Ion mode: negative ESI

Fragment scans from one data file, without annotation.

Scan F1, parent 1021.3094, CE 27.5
<MZ>151.004 284.033 285.040 393.146 447.093 573.208</MZ>
<I>4 48 97 15 100 4</I>

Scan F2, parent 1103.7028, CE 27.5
<MZ>455.353</MZ>
<I>100</I>

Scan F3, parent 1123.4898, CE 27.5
<MZ>78.959 96.970 152.996 171.006 227.033 245.043 253.217 481.257 1123.490</MZ>
<I>62 5 70 21 3 79 32 100 32</I>

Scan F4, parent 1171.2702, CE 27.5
<MZ>117.035 225.056 227.071 268.038 269.045 311.056 673.141 799.188 901.219 1171.271</MZ>
<I>6 3 29 10 100 8 7 4 14 9</I>

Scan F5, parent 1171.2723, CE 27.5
<MZ>117.035 225.056 227.071 268.038 269.045 311.056 673.141 799.188 901.220 1171.271</MZ>
<I>5 3 29 9 100 8 8 5 15 10</I>

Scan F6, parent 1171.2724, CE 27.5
<MZ>117.035 133.030 151.004 161.025 211.076 269.045 284.033 285.040 447.093 593.130 757.178 799.187 901.220 1171.272</MZ>
<I>4 8 5 6 4 44 14 100 7 16 5 7 38 19</I>

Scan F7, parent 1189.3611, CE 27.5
<MZ>240.043 268.038 269.045 431.098 525.161</MZ>
<I>3 93 28 100 5</I>

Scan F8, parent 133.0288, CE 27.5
<MZ>71.014 109.057 115.004</MZ>
<I>73 11 100</I>

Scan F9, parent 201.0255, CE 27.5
<MZ>59.014 157.036 201.026</MZ>
<I>100 6 15</I>

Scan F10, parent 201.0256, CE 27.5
<MZ>59.014 157.036 201.025</MZ>
<I>100 6 16</I>

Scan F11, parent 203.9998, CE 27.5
<MZ>59.014 60.017 61.018 61.988</MZ>
<I>48 19 6 100</I>

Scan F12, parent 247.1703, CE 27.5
<MZ>220.170 247.170</MZ>
<I>2 100</I>

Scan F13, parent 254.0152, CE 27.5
<MZ>59.014 61.988</MZ>
<I>4 100</I>

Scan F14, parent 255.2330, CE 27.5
<MZ>95.014 219.845 255.233</MZ>
<I>1 2 100</I>

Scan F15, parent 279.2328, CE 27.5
<MZ>98.223 134.894 279.233</MZ>
<I>1 1 100</I>

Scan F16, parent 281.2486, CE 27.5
<MZ>281.249</MZ>
<I>100</I>

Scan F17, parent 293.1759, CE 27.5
<MZ>71.014 177.092 192.116 205.123 220.147 221.154 222.158 236.105 237.109 293.176</MZ>
<I>8 4 7 6 47 100 5 67 5 10</I>

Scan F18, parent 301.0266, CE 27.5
<MZ>59.014 115.025 117.004 159.015 160.016 201.025 259.016 301.026</MZ>
<I>88 12 8 100 6 22 3 49</I>

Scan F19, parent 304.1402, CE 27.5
<MZ>69.102 79.760 85.325 93.968</MZ>
<I>78 71 100 76</I>

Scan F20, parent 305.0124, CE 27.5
<MZ>68.996 112.986</MZ>
<I>69 100</I>

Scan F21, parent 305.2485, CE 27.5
<MZ>59.014 70.686 305.249</MZ>
<I>1 1 100</I>

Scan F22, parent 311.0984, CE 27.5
<MZ>59.014 71.014 73.029 89.024 99.009 101.024 133.030 135.045 149.046 161.025 162.028 191.056 269.093 311.102</MZ>
<I>100 58 25 94 48 57 22 27 46 57 23 16 28 90</I>

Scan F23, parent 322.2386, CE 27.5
<MZ>58.301 62.601 89.425 96.960 115.524 120.457 146.510 243.323 252.632 279.233</MZ>
<I>14 19 15 17 16 15 15 21 19 100</I>

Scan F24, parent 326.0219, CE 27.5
<MZ>59.014 71.014 89.025 134.047 184.010 185.012</MZ>
<I>9 3 4 4 100 7</I>

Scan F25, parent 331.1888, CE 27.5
<MZ>59.014 249.186 250.189 331.189</MZ>
<I>28 100 8 19</I>

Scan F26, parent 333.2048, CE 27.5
<MZ>59.014 251.202 252.205 333.205</MZ>
<I>22 100 10 19</I>

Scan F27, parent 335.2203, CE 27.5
<MZ>59.014 99.007 99.926 151.090 253.217 254.221 296.329 299.259 335.221</MZ>
<I>77 14 9 5 100 13 6 7 87</I>

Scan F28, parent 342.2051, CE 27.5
<MZ>71.432 136.474 342.205</MZ>
<I>5 4 100</I>

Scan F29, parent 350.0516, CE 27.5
<MZ>61.988</MZ>
<I>100</I>

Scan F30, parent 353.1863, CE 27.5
<MZ>59.014 75.009 179.144 191.056 195.139 277.217 278.221 295.228 296.232 317.210 353.186</MZ>
<I>2 13 1 5 10 11 1 46 5 4 100</I>

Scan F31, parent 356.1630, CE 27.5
<MZ>50.976 59.014 288.161 318.171</MZ>
<I>56 66 100 95</I>

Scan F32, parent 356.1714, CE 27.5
<MZ>61.988</MZ>
<I>100</I>

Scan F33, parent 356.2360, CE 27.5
<MZ>61.988 121.029 258.203 321.242</MZ>
<I>100 49 42 57</I>

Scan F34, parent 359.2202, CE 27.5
<MZ>59.014 277.217 278.221 359.220</MZ>
<I>22 100 10 25</I>

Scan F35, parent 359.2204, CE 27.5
<MZ>59.014 277.217 278.221 359.221</MZ>
<I>26 100 12 23</I>

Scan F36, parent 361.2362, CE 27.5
<MZ>59.014 99.926 279.233 280.236 361.236</MZ>
<I>24 4 100 9 19</I>

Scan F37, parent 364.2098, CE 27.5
<MZ>95.050 195.139 196.142 277.217 278.221 295.228 296.231 317.209 318.213 347.259 364.211</MZ>
<I>4 10 3 7 4 36 25 28 8 100 37</I>

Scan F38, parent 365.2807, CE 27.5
<MZ>199.134 279.197 347.258 348.262</MZ>
<I>36 32 100 16</I>

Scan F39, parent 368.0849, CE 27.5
<MZ>99.926 115.921 116.929 118.900 119.900 134.895 135.903 332.108 368.085</MZ>
<I>43 6 7 100 5 4 16 9 32</I>

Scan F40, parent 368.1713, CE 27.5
<MZ>61.988</MZ>
<I>100</I>

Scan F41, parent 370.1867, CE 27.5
<MZ>61.988</MZ>
<I>100</I>

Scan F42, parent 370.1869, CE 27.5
<MZ>61.988 69.550</MZ>
<I>100 5</I>

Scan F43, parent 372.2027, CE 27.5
<MZ>61.988 69.092</MZ>
<I>100 6</I>

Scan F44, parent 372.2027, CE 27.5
<MZ>61.988</MZ>
<I>100</I>

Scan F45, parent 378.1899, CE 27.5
<MZ>61.988 378.189</MZ>
<I>100 5</I>

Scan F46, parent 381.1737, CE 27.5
<MZ>84.939 96.960 99.926 100.934 115.921 116.929 117.929 381.174</MZ>
<I>5 14 50 13 22 100 6 74</I>

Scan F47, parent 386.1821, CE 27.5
<MZ>61.988</MZ>
<I>100</I>

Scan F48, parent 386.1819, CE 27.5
<MZ>61.988 191.056</MZ>
<I>100 4</I>

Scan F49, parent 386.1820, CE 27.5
<MZ>61.988</MZ>
<I>100</I>

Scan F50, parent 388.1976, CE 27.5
<MZ>61.988</MZ>
<I>100</I>

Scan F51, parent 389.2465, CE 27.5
<MZ>53.215 65.612 70.467 73.542 78.883 88.771 98.219 102.440 267.645 381.100</MZ>
<I>46 49 100 48 45 50 55 43 52 54</I>

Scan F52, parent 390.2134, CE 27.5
<MZ>61.988</MZ>
<I>100</I>

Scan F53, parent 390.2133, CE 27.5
<MZ>61.988 69.164</MZ>
<I>100 3</I>

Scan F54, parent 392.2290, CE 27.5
<MZ>61.988</MZ>
<I>100</I>

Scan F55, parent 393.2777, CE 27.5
<MZ>60.800 70.037 84.509 98.226 234.608 322.274</MZ>
<I>34 100 34 56 37 41</I>

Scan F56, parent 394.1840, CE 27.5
<MZ>61.988</MZ>
<I>100</I>

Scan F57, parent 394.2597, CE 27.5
<MZ>69.475 98.226 102.789 201.733 224.844 356.043</MZ>
<I>100 51 21 24 23 26</I>

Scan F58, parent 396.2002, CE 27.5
<MZ>61.988 396.201</MZ>
<I>100 4</I>

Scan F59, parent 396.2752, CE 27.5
<MZ>70.005 96.960 99.926 100.926 115.921 116.929 118.900 119.900 119.907 134.895 135.902 346.246 360.139 364.256</MZ>
<I>4 4 55 4 6 8 100 6 4 6 15 5 11 5</I>

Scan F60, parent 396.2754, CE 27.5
<MZ>59.014 70.957 96.960 112.077 310.068 338.687</MZ>
<I>72 91 100 60 61 72</I>

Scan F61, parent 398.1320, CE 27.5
<MZ>99.926 100.927 100.934 115.921 116.929 118.900 119.900 119.908 134.895 135.902 362.155 398.132</MZ>
<I>78 4 3 10 10 100 5 6 6 23 11 55</I>

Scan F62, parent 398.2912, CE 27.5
<MZ>96.960 99.926 114.096 116.929 118.900 135.902 165.057</MZ>
<I>20 77 14 16 100 18 15</I>

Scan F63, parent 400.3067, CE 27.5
<MZ>63.566 69.335 83.513 198.271 268.565</MZ>
<I>26 100 24 23 26</I>

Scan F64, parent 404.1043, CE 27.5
<MZ>61.988</MZ>
<I>100</I>

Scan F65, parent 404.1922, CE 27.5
<MZ>61.988</MZ>
<I>100</I>

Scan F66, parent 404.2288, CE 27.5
<MZ>61.988</MZ>
<I>100</I>

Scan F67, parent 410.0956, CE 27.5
<MZ>96.960 99.926 115.921 116.928 118.900 119.900 135.902 374.118 410.096</MZ>
<I>12 32 6 6 100 5 10 6 23</I>

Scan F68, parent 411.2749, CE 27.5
<MZ>59.014</MZ>
<I>100</I>

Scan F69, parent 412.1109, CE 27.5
<MZ>61.988 96.960 99.926 100.927 115.921 116.929 118.900 119.900 119.908 134.895 135.902 376.134 412.111</MZ>
<I>4 13 71 3 9 10 100 3 5 8 22 16 88</I>

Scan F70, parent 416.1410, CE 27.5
<MZ>61.988 191.056</MZ>
<I>100 4</I>

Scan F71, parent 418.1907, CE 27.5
<MZ>61.988 62.883 70.917 291.090 333.207 359.153 375.185</MZ>
<I>37 11 22 74 43 100 34</I>

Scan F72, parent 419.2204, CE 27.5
<MZ>51.005 59.014 61.988 70.087 74.009 82.955 85.004 105.019 291.196</MZ>
<I>28 60 100 78 29 38 87 44 66</I>

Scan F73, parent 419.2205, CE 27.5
<MZ>59.014 61.988 63.935 85.004 107.844 121.030 360.077</MZ>
<I>16 22 10 100 11 13 13</I>

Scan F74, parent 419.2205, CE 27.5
<MZ>61.988 101.024 140.892 156.850 287.131 337.943 342.078</MZ>
<I>100 63 34 29 35 35 32</I>

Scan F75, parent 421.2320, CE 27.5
<MZ>59.014 103.015 125.873 127.870 128.878 295.228 351.003</MZ>
<I>96 100 9 10 5 3 4</I>

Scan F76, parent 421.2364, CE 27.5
<MZ>59.081 61.988 88.988 89.025 121.030 133.030 190.089 192.042 288.238 309.209 403.181</MZ>
<I>19 24 59 66 33 25 21 100 18 18 27</I>

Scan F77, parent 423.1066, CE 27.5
<MZ>50.679 66.250 69.244 127.978 188.495 224.312 403.110 408.758</MZ>
<I>16 17 100 18 19 18 16 19</I>

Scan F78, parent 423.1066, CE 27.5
<MZ>50.679 66.250 69.244 127.978 188.495 224.312 403.110 408.758</MZ>
<I>16 17 100 18 19 18 16 19</I>

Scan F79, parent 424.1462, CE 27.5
<MZ>61.988</MZ>
<I>100</I>

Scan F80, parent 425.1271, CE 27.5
<MZ>61.988 84.939 99.926 100.934 115.921 116.929 117.929 389.107 390.108 403.085 407.116 421.095 425.127</MZ>
<I>5 4 65 34 46 100 3 39 6 10 7 5 30</I>

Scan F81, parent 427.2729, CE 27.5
<MZ>59.014 61.988 69.928 69.931 71.013 82.955 96.960 99.009 99.926 116.929 148.029 311.223 350.041 427.273</MZ>
<I>62 68 24 47 22 21 27 21 37 39 21 64 24 100</I>

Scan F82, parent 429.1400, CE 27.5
<MZ>59.014 71.014 89.024 101.024 133.030 135.045 161.024 162.028 179.035 429.138</MZ>
<I>9 6 4 5 31 16 100 4 9 77</I>

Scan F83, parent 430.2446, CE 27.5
<MZ>59.014 61.988 96.960 99.926 118.900 120.897 268.038 269.045</MZ>
<I>4 100 12 12 6 7 46 11</I>

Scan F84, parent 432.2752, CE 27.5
<MZ>59.014 61.988 101.024 224.034 241.047 268.037 269.041 270.049 307.178 406.651</MZ>
<I>6 11 4 4 5 41 100 23 4 5</I>

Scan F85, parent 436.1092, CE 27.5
<MZ>61.988</MZ>
<I>100</I>

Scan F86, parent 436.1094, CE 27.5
<MZ>61.988</MZ>
<I>100</I>

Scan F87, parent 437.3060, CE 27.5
<MZ>61.988 67.059 101.140 125.061 143.072 221.056 241.774 265.190 311.223 326.041 437.306</MZ>
<I>1 1 1 1 3 1 1 1 4 1 100</I>

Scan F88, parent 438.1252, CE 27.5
<MZ>61.988</MZ>
<I>100</I>

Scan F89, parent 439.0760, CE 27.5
<MZ>59.014 71.014 78.959 89.024 96.960 96.970 341.108</MZ>
<I>5 4 29 4 100 63 6</I>

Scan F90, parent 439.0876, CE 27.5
<MZ>59.014 71.014 78.959 89.024 96.960 96.970 341.108</MZ>
<I>6 4 43 4 64 100 7</I>

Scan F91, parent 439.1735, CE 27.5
<MZ>78.959 152.996 183.139 211.134 212.138 439.174</MZ>
<I>7 9 9 100 4 31</I>
